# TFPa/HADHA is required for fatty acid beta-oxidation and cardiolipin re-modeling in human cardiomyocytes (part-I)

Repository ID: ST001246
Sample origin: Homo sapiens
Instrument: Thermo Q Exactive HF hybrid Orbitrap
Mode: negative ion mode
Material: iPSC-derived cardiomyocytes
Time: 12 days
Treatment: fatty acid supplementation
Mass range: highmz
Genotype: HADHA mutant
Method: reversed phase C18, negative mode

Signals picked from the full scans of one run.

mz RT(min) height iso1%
1257.122 0.35 4.1e5 43
1279.104 0.35 2.6e5 39
1213.159 0.35 8.1e5 44
1235.141 0.35 6.7e5 42
1216.096 0.36 2.0e5 43
1291.168 0.36 2.2e5 47
1588.014 3.59 3.3e5 100
1609.995 3.59 2.6e5 104
1540.014 3.63 2.3e5 -
1564.011 3.63 2.6e5 77
1541.018 3.63 2.1e5 51
1249.708 3.67 8.4e5 68
1225.664 3.67 3.3e5 65
1316.717 3.75 2.5e5 32
1255.692 3.75 2.9e5 -
1233.710 3.77 3.7e6 66
1640.044 3.77 1.5e6 102
1739.054 3.77 1.3e6 196
1616.045 3.77 1.1e6 99
1728.063 3.77 1.0e6 175
1219.695 3.77 9.3e5 63
1209.668 3.77 8.6e5 74
1972.230 3.77 3.7e5 106
1750.044 3.77 3.7e5 196
1236.686 3.77 3.6e5 81
1249.679 3.77 2.8e5 63
1566.028 3.77 2.5e5 78
1301.698 3.77 2.3e5 69
1572.958 3.77 2.1e5 150
1590.029 3.77 6.1e5 96
1315.714 3.77 3.8e5 -
1542.028 3.84 4.8e5 93
1592.045 3.86 1.6e6 96
1614.026 3.86 5.5e5 98
1618.058 3.86 4.3e5 89
1595.061 3.90 4.3e5 53
1566.025 3.90 8.2e5 93
1590.024 3.90 2.9e5 90
1544.044 3.90 4.0e6 93
1568.040 3.91 1.5e6 82
1580.028 3.91 2.5e5 82
1652.025 3.94 2.2e5 99
1654.042 3.95 8.1e5 93
1594.056 3.95 2.8e5 97
1690.025 3.95 2.3e5 100
1767.064 3.95 2.3e5 -
1619.061 3.95 2.2e5 -
1820.026 3.95 2.1e5 94
1704.059 3.96 3.4e5 90
1716.044 3.96 8.1e6 98
1630.043 3.96 2.1e6 100
1738.024 3.96 1.3e6 102
1666.028 3.96 6.0e5 95
1730.074 3.96 4.5e5 108
1692.043 3.99 1.1e6 94
1742.058 3.99 3.6e6 98
1680.059 3.99 6.5e5 101
1764.039 3.99 5.8e5 96
1741.040 4.01 2.9e5 -
1656.058 4.01 1.3e6 98
1790.055 4.01 1.2e6 104
1668.043 4.01 8.1e5 67
1732.085 4.01 3.2e5 94
1617.022 4.01 2.2e5 111
1768.075 4.02 1.7e7 105
1706.074 4.02 4.7e6 103
1719.062 4.02 3.9e6 57
1644.071 4.02 7.6e5 99
1682.075 4.03 5.0e6 99
1620.073 4.03 1.4e6 95
1596.072 4.03 7.5e5 92
1633.061 4.03 5.2e5 57
1604.025 4.03 2.7e5 94
1794.086 4.04 5.4e5 93
1558.070 4.05 9.1e5 94
1745.078 4.05 7.0e5 58
1695.062 4.05 3.2e5 45
1643.038 4.05 3.0e5 -
1534.071 4.07 3.1e5 94
1524.104 4.15 2.1e5 96
1261.741 4.21 8.4e5 67
1546.059 4.21 6.6e5 93
1522.059 4.21 2.9e5 78
1646.091 4.21 2.2e5 86
1548.075 4.21 7.5e6 92
1660.091 4.21 1.1e6 94
1572.071 4.21 6.9e5 83
1954.275 4.21 4.3e5 106
1598.089 4.21 3.5e5 96
1682.073 4.21 2.3e5 95
1570.055 4.23 3.7e5 91
1644.097 4.23 2.7e5 103
1241.738 4.26 5.3e5 67
1301.759 4.26 2.0e5 79
1205.754 4.28 2.8e5 -
1639.082 4.29 4.2e5 99
1613.064 4.29 2.6e5 95
1563.048 4.30 2.6e5 -
1746.089 4.30 2.4e5 -
1232.772 4.31 2.2e5 -
1231.769 4.32 3.1e5 -
1589.064 4.33 3.0e5 94
1539.048 4.34 2.9e5 88
1646.061 4.34 2.8e5 -
1696.072 4.34 2.4e5 -
1747.096 4.35 3.5e5 -
1670.059 4.35 2.4e5 -
1671.069 4.36 1.0e6 -
1571.036 4.36 2.2e5 94
1672.075 4.36 4.1e6 88
1565.063 4.36 8.9e5 82
1636.087 4.36 5.0e5 -
1694.053 4.36 3.9e5 88
1564.058 4.36 3.2e5 -
1638.095 4.36 2.4e5 -
1225.743 4.37 4.1e6 70
1271.748 4.37 4.9e5 75
1261.719 4.37 3.1e5 69
1285.764 4.38 1.9e6 74
1615.080 4.38 9.2e5 95
1698.089 4.38 8.6e5 84
1721.085 4.38 6.9e5 -
1637.092 4.38 4.4e5 -
1744.072 4.38 3.8e5 94
1532.005 4.38 3.0e5 -
1618.092 4.38 2.3e5 33
1722.091 4.38 8.2e6 99
1710.106 4.38 2.9e5 -
1795.089 4.39 5.1e5 -
1711.108 4.40 3.3e5 145
1647.069 4.41 2.1e6 99
1686.105 4.41 1.0e6 87
1558.022 4.41 6.3e5 93
1794.087 4.41 5.1e5 -
1665.095 4.41 5.1e5 112
1771.812 4.41 4.9e5 107
1773.479 4.41 3.7e5 74
1796.091 4.41 3.1e5 -
1762.136 4.41 2.9e5 70
1533.008 4.41 2.5e5 71
1772.106 4.41 9.7e7 105
1748.106 4.41 1.1e7 105
1772.397 4.41 5.6e5 126
1773.337 4.41 5.1e5 67
1582.021 4.41 4.7e5 72
1770.088 4.41 4.5e5 116
1771.730 4.41 4.0e5 85
1684.089 4.41 3.9e5 96
1211.741 4.41 2.4e5 90
1768.074 4.41 2.2e5 110
1736.122 4.41 2.2e5 143
1608.057 4.43 4.5e6 94
1798.119 4.45 3.6e6 106
1584.046 4.45 6.6e5 -
1604.114 4.45 6.0e5 83
1641.096 4.45 3.8e5 118
1634.074 4.46 1.4e7 98
1697.085 4.46 2.2e6 108
1470.025 4.46 5.9e5 78
1691.113 4.46 2.9e5 102
1673.084 4.47 1.2e6 94
1660.090 4.47 1.1e6 97
1639.090 4.47 2.3e5 -
1277.810 4.47 2.2e5 83
1540.056 4.48 2.0e5 96
1496.044 4.49 1.6e7 88
1559.053 4.49 1.9e6 97
1574.087 4.49 1.3e6 90
1622.062 4.49 8.1e5 124
1535.052 4.49 7.2e5 94
1610.070 4.49 3.7e6 94
1598.064 4.49 7.9e5 87
1585.063 4.49 7.8e5 -
1675.093 4.49 6.2e5 -
1617.093 4.49 5.5e5 58
1650.087 4.49 5.4e5 50
1566.074 4.49 5.4e5 95
1509.037 4.49 5.2e5 86
1572.048 4.49 4.5e5 95
1587.075 4.49 3.8e5 -
1590.073 4.49 2.8e5 93
1701.104 4.49 2.3e5 35
1643.112 4.49 2.3e5 -
1419.990 4.49 2.2e5 -
1586.070 4.51 6.2e5 -
1676.098 4.51 2.7e5 34
1625.079 4.53 4.2e5 -
1522.053 4.53 2.3e5 93
1626.084 4.55 2.0e5 42
1542.071 4.55 2.4e5 86
1568.088 4.56 4.6e5 83
1592.089 4.56 4.2e5 90
1548.059 4.58 2.8e5 91
1489.096 4.59 5.5e5 89
1463.080 4.59 2.1e5 30
1513.095 4.59 4.0e5 92
1476.101 4.59 2.6e5 -
1477.100 4.61 4.7e5 85
1811.403 4.61 2.5e5 -
1811.899 4.61 2.1e5 51
1464.149 4.63 9.6e6 89
1450.134 4.63 2.1e6 -
1491.110 4.63 1.1e6 87
1452.140 4.63 8.7e5 -
1815.429 4.63 3.3e5 209
1808.423 4.63 2.7e5 248
1451.137 4.64 1.9e6 -
1590.132 4.64 1.0e6 94
1518.131 4.64 6.6e5 46
1468.162 4.64 3.7e5 22
1453.143 4.64 3.1e5 -
1546.154 4.64 2.7e5 92
1460.119 4.66 3.6e5 53
1460.621 4.66 3.0e5 28
1515.111 4.67 8.9e5 92
1539.111 4.67 4.9e5 93
1568.085 4.69 3.8e5 95
1626.093 4.69 2.6e5 97
1650.094 4.69 2.3e5 103
1618.104 4.69 2.2e5 98
1592.086 4.69 2.2e5 132
1519.076 4.71 1.1e6 90
1456.060 4.73 4.9e5 94
1207.769 4.74 4.5e6 70
1470.076 4.74 3.4e6 83
1233.784 4.74 2.8e6 71
1540.048 4.74 1.8e6 88
1518.072 4.74 1.3e6 -
1493.132 4.74 9.4e5 76
1564.048 4.74 7.4e5 89
1528.102 4.74 5.8e5 82
1480.109 4.74 4.3e5 93
1467.117 4.74 3.9e5 105
1436.060 4.74 3.6e5 96
1462.585 4.74 2.8e5 142
1474.603 4.74 2.6e5 143
1552.102 4.74 2.3e5 102
1490.088 4.74 2.2e5 48
1516.048 4.74 2.2e5 60
1563.108 4.75 3.2e5 -
1489.589 4.75 3.0e5 44
1526.102 4.75 2.3e5 110
1389.042 4.75 3.1e5 93
1546.102 4.75 3.0e5 80
1379.014 4.75 2.5e5 81
1596.117 4.75 2.2e5 95
1496.090 4.76 5.0e5 93
1405.028 4.77 2.4e5 -
1544.078 4.78 3.7e5 74
1259.800 4.79 1.8e6 73
1522.106 4.79 1.3e6 90
1508.091 4.79 5.9e5 94
1701.114 4.79 2.2e5 81
1645.127 4.79 7.0e5 91
1619.110 4.80 1.5e6 -
1776.136 4.80 3.9e5 109
1802.152 4.80 3.0e5 102
1669.126 4.81 9.8e5 103
1695.142 4.81 4.7e5 92
1502.059 4.84 2.9e5 94
1622.136 4.84 9.0e6 92
1608.121 4.84 1.2e6 100
1559.109 4.84 6.0e5 -
1545.165 4.84 5.4e5 90
1528.073 4.84 2.8e5 93
1572.121 4.85 4.1e6 92
1956.890 4.85 2.7e5 227
1981.897 4.85 2.7e5 247
1620.120 4.85 2.1e6 95
1594.104 4.85 2.9e5 -
1558.105 4.87 6.6e5 -
1595.109 4.87 3.3e5 -
1970.899 4.87 3.2e5 -
1970.397 4.87 2.7e5 101
1945.392 4.87 2.5e5 75
1648.150 4.88 1.3e6 94
1570.103 4.88 1.1e6 95
1645.126 4.88 2.6e5 -
1945.894 4.88 2.5e5 -
1634.136 4.88 2.2e5 105
1598.135 4.89 2.0e6 93
1646.135 4.89 7.7e5 94
1584.120 4.89 4.4e5 98
1671.142 4.90 2.8e5 114
1534.102 4.90 2.7e5 94
1660.152 4.90 2.4e5 96
1674.167 4.91 1.1e6 105
1549.122 4.91 1.3e6 51
1946.898 4.91 2.1e5 -
1624.152 4.92 3.3e6 101
1610.136 4.92 6.5e5 98
1959.406 4.93 3.3e5 121
1574.137 4.94 5.0e6 97
1596.119 4.94 1.2e6 96
1560.121 4.94 9.6e5 88
1933.893 4.94 2.4e5 196
1908.888 4.95 2.6e5 200
1546.105 4.95 4.6e6 94
1496.070 4.96 1.4e6 95
1507.094 4.96 8.5e5 93
1285.030 4.96 3.7e5 73
1539.084 4.97 3.8e6 93
1578.093 4.97 1.7e6 101
1528.058 4.97 8.7e5 99
1489.047 4.97 6.6e5 92
1254.776 4.97 5.8e5 40
1313.794 4.97 3.9e5 71
1478.024 4.97 2.4e5 78
1589.096 4.97 2.0e5 105
1474.036 4.97 2.0e5 93
1500.075 4.98 9.1e6 89
1601.159 4.98 5.5e5 48
1424.022 4.98 2.5e5 85
1253.773 4.98 8.0e5 -
1520.087 4.98 2.7e5 -
1535.116 4.98 2.5e5 -
1572.120 4.99 2.2e6 101
1533.112 4.99 5.4e5 96
1521.090 4.99 2.4e5 -
1626.167 5.01 7.6e5 96
1612.152 5.01 2.5e5 91
1548.101 5.02 3.0e6 95
1515.063 5.02 6.8e5 85
1526.092 5.02 3.6e5 83
1484.070 5.03 2.4e5 93
1565.097 5.03 2.1e5 97
1554.075 5.03 1.7e6 91
1532.067 5.03 1.5e6 35
1604.106 5.03 2.2e5 108
1530.061 5.04 3.1e6 95
1522.086 5.05 1.0e6 95
1279.826 5.05 5.3e5 80
1512.045 5.05 7.1e5 97
1480.044 5.05 4.9e5 88
1504.060 5.06 2.5e5 95
1512.079 5.08 4.7e5 96
1590.149 5.09 7.4e5 95
1594.143 5.09 4.5e5 96
1480.075 5.09 4.3e5 89
1582.133 5.09 4.1e5 84
1576.133 5.09 3.7e5 73
1608.158 5.10 1.5e6 97
1499.089 5.10 3.9e5 49
1570.140 5.10 2.4e5 80
1626.168 5.10 9.2e5 100
1588.155 5.10 2.6e5 78
1602.157 5.10 2.1e5 -
1524.101 5.12 7.9e5 97
1557.110 5.12 6.0e5 53
1506.089 5.12 5.4e5 98
1634.173 5.12 3.8e5 100
1538.094 5.12 2.7e5 93
1622.150 5.12 2.5e5 -
1581.127 5.14 3.6e5 -
1482.063 5.14 2.4e5 86
1515.063 5.14 2.1e5 -
1278.814 5.14 3.4e5 -
1564.107 5.14 2.0e5 91
1277.810 5.15 4.5e5 -
1660.191 5.16 2.2e5 107
1599.140 5.17 3.4e5 -
1636.184 5.18 2.6e5 95
1611.177 5.18 2.0e5 -
1490.099 5.21 1.1e6 98
1464.079 5.21 4.7e5 91
1488.042 5.22 9.9e5 96
1468.015 5.22 4.0e5 100
1497.061 5.22 3.2e5 -
1639.112 5.22 2.7e5 98
1562.075 5.22 2.4e5 91
1468.116 5.23 3.1e5 -
1446.033 5.24 4.9e7 91
1261.815 5.24 1.3e7 74
1516.111 5.24 1.7e6 106
1512.063 5.24 9.1e5 89
1464.041 5.24 6.9e5 86
1985.330 5.24 6.9e5 126
1397.004 5.24 4.0e5 84
1469.120 5.24 3.0e5 -
1446.246 5.24 2.8e5 95
1496.059 5.24 2.7e5 -
1445.819 5.25 3.4e5 86
1993.411 5.25 2.7e5 52
1453.111 5.26 8.7e6 90
1532.105 5.27 5.1e6 99
1235.799 5.27 3.1e6 71
1506.089 5.27 1.7e6 100
1514.065 5.27 9.0e5 95
1564.094 5.27 7.9e5 92
1599.210 5.27 6.4e5 97
1520.221 5.27 4.3e5 101
1573.190 5.27 3.0e5 96
1423.021 5.27 2.4e5 104
1467.106 5.27 2.2e5 -
1678.200 5.28 2.3e5 91
1472.048 5.28 1.9e7 92
1479.127 5.28 2.5e6 92
1558.120 5.29 2.4e6 102
1540.075 5.29 8.0e5 78
1490.058 5.29 5.9e5 90
